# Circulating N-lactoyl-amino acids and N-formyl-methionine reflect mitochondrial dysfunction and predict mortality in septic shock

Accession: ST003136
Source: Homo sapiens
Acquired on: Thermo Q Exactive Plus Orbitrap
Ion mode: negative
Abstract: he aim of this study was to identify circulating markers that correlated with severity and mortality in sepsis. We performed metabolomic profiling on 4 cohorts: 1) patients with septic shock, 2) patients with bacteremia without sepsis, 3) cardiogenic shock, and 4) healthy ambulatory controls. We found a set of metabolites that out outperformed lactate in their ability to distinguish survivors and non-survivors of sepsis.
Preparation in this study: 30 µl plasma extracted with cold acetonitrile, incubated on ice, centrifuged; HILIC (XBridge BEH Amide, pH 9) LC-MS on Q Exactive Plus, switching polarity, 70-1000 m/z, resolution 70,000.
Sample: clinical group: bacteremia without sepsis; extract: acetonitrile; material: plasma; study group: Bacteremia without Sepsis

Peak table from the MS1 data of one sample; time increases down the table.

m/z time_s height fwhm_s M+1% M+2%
87.020 386 5.6e4 22 - -
220.945 386 5.5e4 7 - -
458.910 386 5.2e4 7 - -
171.041 386 4.8e4 9 - -
376.907 386 4.7e4 7 - -
288.998 386 4.2e4 12 - -
344.958 386 4.1e4 7 - -
101.981 386 3.6e4 6 - -
118.005 386 3.2e4 16 - -
242.985 386 3.1e4 15 - -
485.203 386 3.1e4 7 - -
384.951 386 2.9e4 6 - -
353.149 387 7.3e5 12 - -
185.076 387 5.3e5 11 - -
229.094 387 2.7e5 11 - -
105.038 387 2.5e5 14 - -
416.145 387 2.5e5 7 - -
413.171 387 2.4e5 12 - -
335.139 387 9.5e4 7 - -
435.153 387 9.1e4 10 - -
130.087 387 8.5e4 24 - -
178.072 387 8.5e4 9 - -
392.938 387 8.3e4 7 - -
499.218 387 7.4e4 12 - -
149.055 387 6.8e4 12 - -
114.980 387 5.0e4 22 - -
412.167 387 5.0e4 9 - -
391.123 387 4.4e4 7 - -
622.916 387 4.4e4 5 - -
359.045 387 3.8e4 5 - -
122.968 387 3.8e4 7 - -
184.073 387 3.6e4 6 - -
415.142 387 3.2e4 7 - -
89.043 387 2.9e4 12 - -
507.215 387 2.9e4 7 - -
352.146 388 8.7e4 11 - -
98.949 388 6.0e4 16 - -
311.097 388 2.8e4 5 - -
365.988 390 5.4e4 9 - -
77.016 390 3.7e4 16 - -
115.015 390 2.9e4 21 - -
84.029 390 2.8e4 17 - -
190.036 391 7.5e5 7 - -
296.038 391 6.7e5 12 10 11
274.105 391 3.7e5 6 - -
122.025 391 1.3e5 11 - -
248.973 391 1.3e5 24 - -
166.015 391 1.2e5 6 - -
240.871 391 1.2e5 10 - -
234.872 391 7.9e4 10 - -
237.871 391 6.6e4 10 - -
318.020 391 6.2e4 9 - -
239.871 391 4.6e4 9 - -
236.871 391 4.0e4 9 - -
136.028 391 3.4e4 9 - -
120.057 391 3.4e4 21 - -
133.009 391 3.2e4 9 - -
238.891 392 8.2e5 6 - -
456.808 392 6.6e5 4 - -
79.957 392 6.2e5 4 - -
96.956 392 5.0e5 4 - -
218.905 392 4.4e5 5 - -
88.988 392 4.3e5 6 - -
411.020 392 3.1e5 5 - -
96.966 392 2.4e5 4 - -
120.938 392 2.2e5 6 - -
96.950 392 1.7e5 4 - -
114.933 392 1.7e5 6 - -
180.942 392 1.5e5 6 - -
136.953 392 1.2e5 5 - -
433.002 392 1.2e5 7 - -
134.916 392 9.6e4 6 - -
454.985 392 8.4e4 7 - -
95.952 392 7.9e4 4 - -
106.041 392 6.9e4 18 - -
146.025 392 6.6e4 22 - -
132.020 392 5.8e4 21 - -
476.966 392 5.7e4 7 - -
174.013 392 5.5e4 7 - -
227.087 392 5.2e4 21 - -
108.020 392 4.1e4 19 - -
147.947 392 3.9e4 17 - -
300.866 392 3.1e4 5 - -
94.030 392 2.9e4 18 - -
127.015 392 2.8e4 15 - -
148.040 392 2.8e4 15 - -
260.873 393 5.9e5 7 - -
358.841 393 3.7e5 5 - -
230.031 393 3.5e5 7 - -
96.993 393 3.3e5 5 - -
96.965 393 3.3e5 5 - -
478.790 393 2.7e5 5 - -
96.971 393 2.6e5 5 - -
380.823 393 2.2e5 5 - -
96.929 393 1.9e5 5 - -
143.915 393 1.4e5 14 - -
331.839 393 1.3e5 5 - -
232.883 393 1.3e5 5 - -
142.051 393 9.3e4 7 - -
123.902 393 7.1e4 15 - -
